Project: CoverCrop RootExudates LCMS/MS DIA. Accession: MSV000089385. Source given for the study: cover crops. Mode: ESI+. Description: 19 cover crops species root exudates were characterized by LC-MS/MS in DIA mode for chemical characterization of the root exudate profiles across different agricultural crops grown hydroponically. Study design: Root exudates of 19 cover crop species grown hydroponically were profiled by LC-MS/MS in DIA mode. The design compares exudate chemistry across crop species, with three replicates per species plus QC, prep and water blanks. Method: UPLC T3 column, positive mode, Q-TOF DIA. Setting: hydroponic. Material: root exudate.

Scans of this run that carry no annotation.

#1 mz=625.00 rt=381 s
• 91.055   25
• 112.112   100
• 115.055   26
• 120.082   24
• 121.029   30
• 123.081   53
• 135.081   34
• 149.024   47
• 251.102   38
• 254.191   29
• 258.221   43
• 270.221   32
• 353.229   36
• 369.196   24
• 380.184   33
• 421.220   25
• 437.339   76
• 474.259   25

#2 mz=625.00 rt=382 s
• 105.070   22
• 112.112   100
• 115.055   23
• 119.086   23
• 120.082   26
• 121.029   25
• 123.081   53
• 128.063   23
• 135.081   26
• 149.024   53
• 251.103   39
• 254.190   26
• 258.222   39
• 270.221   30
• 353.228   24
• 421.222   24
• 437.340   73
• 474.261   30

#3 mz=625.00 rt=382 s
• 91.055   23
• 112.112   100
• 115.055   25
• 119.086   22
• 123.081   51
• 128.063   23
• 135.080   22
• 149.023   51
• 207.067   22
• 251.102   36
• 254.191   26
• 258.222   39
• 270.221   30
• 353.228   34
• 369.198   29
• 437.339   76
• 438.343   21
• 474.261   25

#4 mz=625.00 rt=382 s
• 91.055   24
• 105.070   25
• 112.112   100
• 115.055   27
• 119.086   28
• 121.101   25
• 123.081   52
• 128.063   25
• 149.024   42
• 251.103   26
• 254.191   27
• 258.221   42
• 270.222   34
• 349.200   25
• 353.228   54
• 369.196   50
• 419.328   26
• 437.339   84

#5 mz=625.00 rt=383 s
• 105.070   26
• 112.113   100
• 115.055   28
• 119.086   28
• 123.081   57
• 128.063   26
• 135.082   27
• 149.024   27
• 254.191   28
• 258.222   41
• 270.222   33
• 293.173   28
• 335.185   26
• 349.199   25
• 353.228   69
• 369.195   56
• 419.327   49
• 437.339   69

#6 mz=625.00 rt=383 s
• 91.054   27
• 105.070   27
• 112.112   100
• 115.055   28
• 119.085   28
• 121.100   27
• 123.081   61
• 254.191   28
• 258.222   48
• 270.222   36
• 293.173   31
• 335.183   31
• 353.229   65
• 369.195   55
• 391.211   27
• 419.327   93
• 420.328   27
• 437.339   56

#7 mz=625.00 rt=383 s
• 112.112   68
• 119.086   20
• 123.081   42
• 142.123   19
• 236.144   22
• 254.190   21
• 258.222   31
• 270.222   26
• 291.158   20
• 293.173   22
• 335.184   24
• 353.228   30
• 369.195   27
• 419.327   100
• 420.329   26
• 421.220   19
• 428.337   19
• 437.339   26

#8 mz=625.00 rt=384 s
• 112.112   59
• 115.055   19
• 123.081   36
• 142.123   18
• 236.143   21
• 253.111   23
• 254.191   19
• 258.222   30
• 270.221   25
• 291.158   19
• 293.172   17
• 335.184   28
• 353.228   19
• 419.327   100
• 420.329   27
• 428.337   18
• 437.340   18
• 455.199   50

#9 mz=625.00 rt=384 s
• 91.055   19
• 112.112   60
• 115.055   18
• 119.086   19
• 123.081   41
• 236.143   24
• 253.112   20
• 254.191   20
• 258.222   34
• 270.222   28
• 272.238   21
• 291.158   20
• 335.184   32
• 419.327   100
• 420.330   26
• 428.336   19
• 449.338   18
• 455.200   82

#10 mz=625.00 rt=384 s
• 91.054   24
• 112.112   81
• 115.055   25
• 119.085   24
• 123.081   56
• 236.144   26
• 254.190   24
• 258.221   40
• 270.222   40
• 272.237   45
• 291.158   25
• 335.184   37
• 347.185   23
• 353.229   27
• 369.195   26
• 419.326   82
• 449.337   30
• 455.199   100

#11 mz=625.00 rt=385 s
• 91.054   29
• 112.112   100
• 119.086   33
• 121.101   27
• 123.081   66
• 135.081   31
• 258.222   52
• 270.222   45
• 272.237   74
• 291.156   30
• 335.184   41
• 349.198   33
• 353.228   47
• 365.192   29
• 369.196   40
• 419.326   52
• 449.337   34
• 455.198   90

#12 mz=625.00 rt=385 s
• 91.055   29
• 112.112   100
• 115.055   30
• 119.086   31
• 121.101   27
• 123.081   68
• 133.101   27
• 135.081   31
• 258.222   48
• 270.222   47
• 272.237   75
• 291.158   33
• 335.183   31
• 353.229   42
• 369.196   44
• 391.209   33
• 421.221   28
• 455.194   45

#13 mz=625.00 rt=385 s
• 91.055   30
• 109.066   29
• 112.112   100
• 115.055   32
• 119.086   32
• 121.102   31
• 123.081   68
• 135.081   29
• 258.222   50
• 270.222   54
• 272.237   77
• 291.157   35
• 335.183   32
• 347.184   31
• 353.228   41
• 369.195   34
• 391.210   30
• 421.220   32

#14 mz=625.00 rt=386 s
• 91.054   29
• 109.065   31
• 112.112   100
• 115.055   32
• 119.086   33
• 121.100   30
• 123.081   70
• 128.063   29
• 133.101   30
• 135.081   34
• 258.223   60
• 270.222   52
• 272.238   65
• 291.157   33
• 335.184   29
• 347.185   29
• 349.198   30
• 391.209   34

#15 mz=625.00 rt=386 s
• 91.054   32
• 109.066   29
• 112.112   100
• 115.055   33
• 119.086   35
• 121.100   30
• 123.081   63
• 133.099   32
• 135.081   30
• 254.190   29
• 258.221   57
• 266.191   32
• 270.221   50
• 272.237   49
• 335.184   30
• 347.184   29
• 393.224   30
• 421.222   30

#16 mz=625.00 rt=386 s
• 109.065   29
• 112.112   100
• 115.055   31
• 119.085   37
• 121.101   32
• 123.081   70
• 133.101   28
• 135.081   31
• 258.222   57
• 266.190   28
• 270.222   44
• 272.237   35
• 335.184   31
• 347.185   30
• 349.196   30
• 393.222   28
• 394.331   34
• 421.221   30

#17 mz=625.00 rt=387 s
• 91.055   31
• 105.070   30
• 107.086   29
• 109.066   35
• 112.113   100
• 115.055   32
• 119.086   35
• 121.101   30
• 123.081   71
• 133.100   30
• 135.082   31
• 258.222   61
• 266.191   29
• 270.222   46
• 335.185   36
• 347.183   29
• 394.331   56
• 552.246   44

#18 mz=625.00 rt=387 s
• 91.055   28
• 105.070   28
• 109.066   32
• 112.112   100
• 115.055   33
• 119.086   32
• 121.101   33
• 123.081   70
• 133.100   29
• 135.081   29
• 258.221   59
• 270.222   52
• 335.184   34
• 391.210   29
• 394.331   64
• 419.330   33
• 437.340   38
• 552.246   71

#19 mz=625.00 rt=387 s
• 91.055   32
• 109.065   31
• 112.112   100
• 115.054   31
• 119.086   35
• 123.081   72
• 135.081   29
• 258.222   60
• 270.221   48
• 335.183   37
• 347.183   30
• 394.331   54
• 407.237   34
• 419.328   48
• 437.185   30
• 437.341   75
• 455.352   41
• 552.246   86

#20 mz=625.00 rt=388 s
• 109.066   30
• 112.112   96
• 119.086   32
• 121.101   34
• 123.081   71
• 133.101   29
• 254.192   35
• 258.222   65
• 270.221   48
• 335.184   33
• 347.185   31
• 391.211   30
• 394.331   32
• 419.329   49
• 437.184   32
• 437.341   100
• 455.352   56
• 552.245   90

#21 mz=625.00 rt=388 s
• 112.113   90
• 115.055   31
• 119.086   30
• 121.101   30
• 123.081   66
• 135.081   29
• 254.191   36
• 258.222   63
• 270.222   50
• 347.185   31
• 377.196   28
• 391.212   28
• 419.329   41
• 421.222   28
• 437.186   29
• 437.342   100
• 455.351   52
• 552.246   81

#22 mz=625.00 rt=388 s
• 109.066   30
• 112.112   100
• 115.055   35
• 119.086   35
• 121.100   31
• 123.081   75
• 135.082   33
• 254.191   45
• 258.222   75
• 270.221   63
• 347.184   39
• 349.198   31
• 351.213   33
• 391.210   33
• 419.330   36
• 437.340   80
• 455.352   41
• 552.246   79

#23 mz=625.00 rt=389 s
• 105.070   32
• 109.066   31
• 112.112   100
• 115.054   30
• 123.081   71
• 133.100   30
• 135.081   31
• 137.096   35
• 254.190   38
• 258.222   65
• 270.222   64
• 321.254   31
• 335.184   30
• 347.184   39
• 351.214   37
• 407.239   30
• 437.341   57
• 552.247   48

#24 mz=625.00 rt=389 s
• 112.112   100
• 115.055   34
• 119.085   34
• 121.101   36
• 123.081   80
• 133.099   31
• 135.081   32
• 137.096   32
• 254.191   42
• 258.222   65
• 270.222   64
• 321.253   34
• 347.184   38
• 351.214   33
• 391.210   34
• 437.340   56
• 439.357   60
• 552.249   34

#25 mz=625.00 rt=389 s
• 91.054   33
• 107.086   32
• 112.112   100
• 115.055   32
• 119.086   33
• 121.101   34
• 123.081   69
• 128.063   33
• 254.191   39
• 258.222   65
• 270.222   60
• 347.184   36
• 391.210   35
• 421.222   32
• 421.345   44
• 437.340   65
• 439.356   92
• 455.227   61

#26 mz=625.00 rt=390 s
• 91.055   29
• 107.086   30
• 112.112   91
• 115.055   34
• 121.100   29
• 123.081   66
• 128.062   30
• 135.081   33
• 254.190   38
• 258.221   56
• 270.222   58
• 347.185   34
• 349.200   30
• 421.347   43
• 437.340   62
• 439.357   100
• 455.226   87
• 597.377   33

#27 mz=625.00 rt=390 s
• 112.112   100
• 115.054   35
• 119.086   33
• 121.100   32
• 123.081   70
• 128.063   36
• 135.082   35
• 254.190   37
• 258.222   57
• 270.222   63
• 272.237   31
• 347.182   32
• 421.221   32
• 421.345   35
• 437.341   58
• 439.356   92
• 455.225   97
• 597.378   31

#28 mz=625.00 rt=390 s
• 91.055   33
• 105.071   33
• 112.113   100
• 115.054   35
• 119.086   36
• 123.081   71
• 128.063   37
• 135.082   40
• 254.191   35
• 258.222   58
• 270.223   66
• 272.238   35
• 347.183   36
• 349.200   37
• 421.220   35
• 437.342   41
• 439.356   62
• 455.226   97

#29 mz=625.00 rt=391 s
• 91.055   38
• 107.086   34
• 112.112   100
• 115.055   37
• 119.086   36
• 123.081   78
• 128.063   38
• 135.081   41
• 254.190   37
• 258.222   55
• 270.222   67
• 272.238   37
• 335.184   33
• 347.183   33
• 349.197   40
• 421.221   34
• 439.356   34
• 455.226   66

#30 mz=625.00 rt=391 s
• 91.054   42
• 105.070   31
• 112.112   100
• 115.055   40
• 119.086   33
• 121.101   33
• 123.081   82
• 128.063   40
• 135.082   49
• 137.096   31
• 254.191   42
• 258.222   55
• 270.222   66
• 335.184   34
• 349.199   43
• 407.241   31
• 421.222   34
• 455.226   32
